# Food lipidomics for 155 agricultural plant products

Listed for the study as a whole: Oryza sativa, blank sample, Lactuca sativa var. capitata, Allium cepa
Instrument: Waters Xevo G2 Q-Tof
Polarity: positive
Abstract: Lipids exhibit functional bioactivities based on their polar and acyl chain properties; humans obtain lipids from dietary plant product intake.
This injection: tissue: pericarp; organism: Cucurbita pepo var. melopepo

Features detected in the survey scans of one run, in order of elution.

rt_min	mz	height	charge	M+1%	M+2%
9.24	893.538	4.5e2	-	-	-
9.24	338.331	2.7e2	-	-	-
9.25	888.762	9.1e2	-	-	-
9.25	757.546	4.3e2	-	-	-
9.25	279.164	3.4e2	-	-	-
9.25	671.464	3.0e2	-	-	-
9.25	207.159	5.1e2	-	-	-
9.26	869.671	2.8e2	-	-	-
9.26	537.438	2.7e2	-	-	-
9.26	996.879	8.2e2	-	-	-
9.26	690.507	7.3e2	-	-	-
9.26	714.495	6.1e2	-	-	-
9.26	423.396	3.3e2	-	-	-
9.26	706.644	2.8e2	-	-	-
9.26	720.681	2.6e2	-	-	-
9.26	396.373	2.5e2	-	-	-
9.27	688.510	7.8e2	-	-	-
9.27	1049.849	5.1e2	-	-	-
9.27	878.814	1.3e3	1	64	-
9.27	398.377	8.3e2	-	-	-
9.28	688.492	1.4e3	-	-	-
9.28	959.822	3.9e2	-	-	-
9.28	853.696	3.2e2	-	-	-
9.29	689.482	4.4e2	-	-	-
9.29	849.765	3.1e2	-	-	-
9.29	699.606	2.6e2	-	-	-
9.29	1048.846	2.5e2	-	-	-
9.30	170.126	8.4e2	-	-	-
9.30	395.372	6.2e2	-	-	-
9.30	721.671	6.1e2	-	-	-
9.30	736.683	5.6e2	1	60	-
9.30	1525.367	5.4e2	-	-	-
9.30	872.555	3.3e2	-	-	-
9.31	281.248	8.6e2	-	-	-
9.31	710.481	8.4e2	-	-	-
9.31	735.686	5.8e2	-	-	-
9.32	1371.268	1.2e3	1	104	53
9.32	762.633	7.3e2	-	-	-
9.32	783.519	6.3e2	1	57	-
9.32	735.672	6.3e2	-	-	-
9.32	689.500	5.5e2	-	-	-
9.32	671.476	3.6e2	-	-	-
9.32	423.392	3.4e2	-	-	-
9.32	427.373	2.8e2	-	-	-
9.32	942.855	2.7e2	-	-	-
9.32	1354.243	2.6e2	1	123	-
9.33	916.825	6.4e2	1	75	-
9.33	735.640	5.5e2	-	-	-
9.33	894.552	3.2e2	-	-	-
9.33	1356.235	3.0e2	-	-	-
9.33	392.296	2.9e2	-	-	-
9.33	396.370	2.6e2	-	-	-
9.34	712.488	8.3e2	-	-	-
9.34	693.450	3.5e2	-	-	-
9.35	338.341	3.8e2	-	-	-
9.35	716.511	2.7e2	-	-	-
9.35	860.809	2.4e2	-	-	-
9.36	392.287	4.0e2	-	-	-
9.36	820.771	3.1e2	-	-	-
9.37	688.484	1.3e3	-	-	-
9.37	770.729	1.3e3	-	-	-
9.37	878.809	3.2e2	-	-	-
9.38	906.855	5.2e2	-	-	-
9.38	692.614	3.7e2	-	-	-
9.38	671.450	3.6e2	-	-	-
9.39	711.670	8.8e2	-	-	-
9.39	771.718	6.4e2	-	-	-
9.39	279.158	3.4e2	-	-	-
9.39	798.725	3.1e2	-	-	-
9.40	785.520	6.6e2	-	-	-
9.40	844.777	4.1e2	1	44	-
9.40	763.621	3.8e2	-	-	-
9.40	783.520	3.6e2	-	-	-
9.40	733.653	3.4e2	-	-	-
9.40	171.148	2.6e2	-	-	-
9.40	946.876	2.6e2	-	-	-
9.41	392.280	7.3e2	-	-	-
9.41	672.476	3.2e2	-	-	-
9.41	832.778	3.1e2	-	-	-
9.41	207.152	2.8e2	-	-	-
9.41	715.505	2.8e2	-	-	-
9.41	992.927	2.6e2	-	-	-
9.41	199.164	2.5e2	-	-	-
9.41	717.456	2.4e2	-	-	-
9.42	147.933	4.7e2	-	-	-
9.42	1021.794	3.6e2	-	-	-
9.42	945.862	7.1e2	-	-	-
9.42	906.830	4.6e2	-	-	-
9.42	1049.863	2.5e2	-	-	-
9.42	691.505	5.2e2	-	-	-
9.42	990.910	3.8e2	-	-	-
9.42	1080.813	3.6e2	-	-	-
9.42	992.874	3.2e2	-	-	-
9.42	894.555	2.6e2	-	-	-
9.43	830.758	1.1e3	-	-	-
9.43	694.661	8.0e2	-	-	-
9.43	831.777	6.9e2	-	-	-
9.43	771.719	2.8e2	-	-	-
9.43	708.695	2.6e2	-	-	-
9.43	188.956	1.2e3	-	-	-
9.43	190.959	8.2e2	-	-	-
9.43	830.775	7.2e2	-	-	-
9.43	991.937	6.7e2	-	-	-
9.43	756.541	5.8e2	-	-	-
9.43	1006.917	4.8e2	-	-	-
9.43	338.332	4.1e2	-	-	-
9.43	149.940	3.3e2	-	-	-
9.43	907.870	3.2e2	-	-	-
9.43	859.793	2.9e2	-	-	-
9.44	1022.904	4.6e2	-	-	-
9.44	129.100	4.2e2	-	-	-
9.44	279.163	3.2e2	-	-	-
9.44	170.130	1.0e3	-	-	-
9.44	690.498	7.0e2	-	-	-
9.44	536.439	5.7e2	-	-	-
9.44	207.158	3.8e2	-	-	-
9.44	770.740	3.7e2	-	-	-
9.44	171.151	3.4e2	-	-	-
9.44	844.798	2.6e2	-	-	-
9.45	905.831	1.2e3	-	-	-
9.45	893.541	6.3e2	-	-	-
9.45	171.146	4.8e2	-	-	-
9.45	409.373	4.7e2	-	-	-
9.45	1021.876	4.6e2	-	-	-
9.45	149.022	9.7e2	-	-	-
9.45	710.469	6.1e2	-	-	-
9.45	870.806	6.0e2	-	-	-
9.45	1021.893	5.3e2	-	-	-
9.45	279.157	4.2e2	-	-	-
9.45	1203.036	2.8e2	-	-	-
9.46	536.430	3.8e2	-	-	-
9.46	395.361	3.2e2	-	-	-
9.46	708.661	2.6e2	-	-	-
9.46	859.811	6.5e2	-	-	-
9.46	690.509	6.2e2	-	-	-
9.46	977.775	3.0e2	-	-	-
9.47	871.574	5.5e2	-	-	-
9.47	695.633	2.9e2	-	-	-
9.47	716.535	2.5e2	-	-	-
9.47	872.794	2.5e2	-	-	-
9.47	710.492	7.0e2	-	-	-
9.47	1050.849	4.1e2	-	-	-
9.47	832.804	3.2e2	-	-	-
9.48	908.646	4.2e2	-	-	-
9.48	713.499	3.7e2	-	-	-
9.48	823.739	3.3e2	-	-	-
9.48	901.708	2.6e2	-	-	-
9.48	395.369	3.0e2	-	-	-
9.49	170.130	1.2e3	-	-	-
9.49	547.516	7.1e2	-	-	-
9.49	129.106	6.5e2	-	-	-
9.49	909.646	5.7e2	-	-	-
9.49	710.478	1.1e3	-	-	-
9.49	167.033	6.5e2	-	-	-
9.49	861.793	5.5e2	-	-	-
9.49	715.414	4.9e2	-	-	-
9.49	716.497	3.1e2	-	-	-
9.50	756.553	9.0e2	1	24	24
9.50	872.574	4.4e2	-	-	-
9.50	1049.862	4.2e2	-	-	-
9.50	712.475	3.8e2	-	-	-
9.50	694.447	3.8e2	-	-	-
9.50	818.782	3.0e2	-	-	-
9.50	757.532	3.0e2	-	-	-
9.50	824.712	3.9e2	-	-	-
9.51	969.853	1.3e3	-	-	-
9.51	285.255	2.6e2	-	-	-
9.51	860.786	6.4e2	-	-	-
9.51	893.521	5.8e2	-	-	-
9.51	536.437	5.1e2	-	-	-
9.51	892.822	4.3e2	-	-	-
9.51	338.333	3.0e2	-	-	-
9.51	562.534	2.9e2	-	-	-
9.51	910.668	2.9e2	-	-	-
9.52	859.798	1.2e3	-	-	-
9.52	188.959	8.1e2	-	-	-
9.52	575.508	3.2e2	-	-	-
9.52	860.808	1.2e3	-	-	-
9.52	907.644	8.3e2	-	-	-
9.52	689.478	6.9e2	-	-	-
9.52	893.552	4.9e2	-	-	-
9.52	207.155	3.1e2	-	-	-
9.52	171.153	2.9e2	-	-	-
9.52	147.931	1.4e3	-	-	-
9.52	871.565	6.0e2	-	-	-
9.52	536.429	5.1e2	-	-	-
9.52	1009.889	4.8e2	1	59	-
9.52	818.768	4.7e2	-	-	-
9.52	1426.381	3.7e2	-	-	-
9.52	1425.400	2.7e2	-	-	-
9.52	934.851	2.4e2	-	-	-
9.53	693.454	6.7e2	-	-	-
9.53	338.343	4.8e2	-	-	-
9.53	764.632	4.3e2	-	-	-
9.53	972.864	2.7e2	-	-	-
9.53	149.931	1.0e3	-	-	-
9.53	824.746	2.6e2	-	-	-
9.53	691.515	2.5e2	-	-	-
9.54	778.523	5.8e2	-	-	-
9.54	1050.827	3.0e2	-	-	-
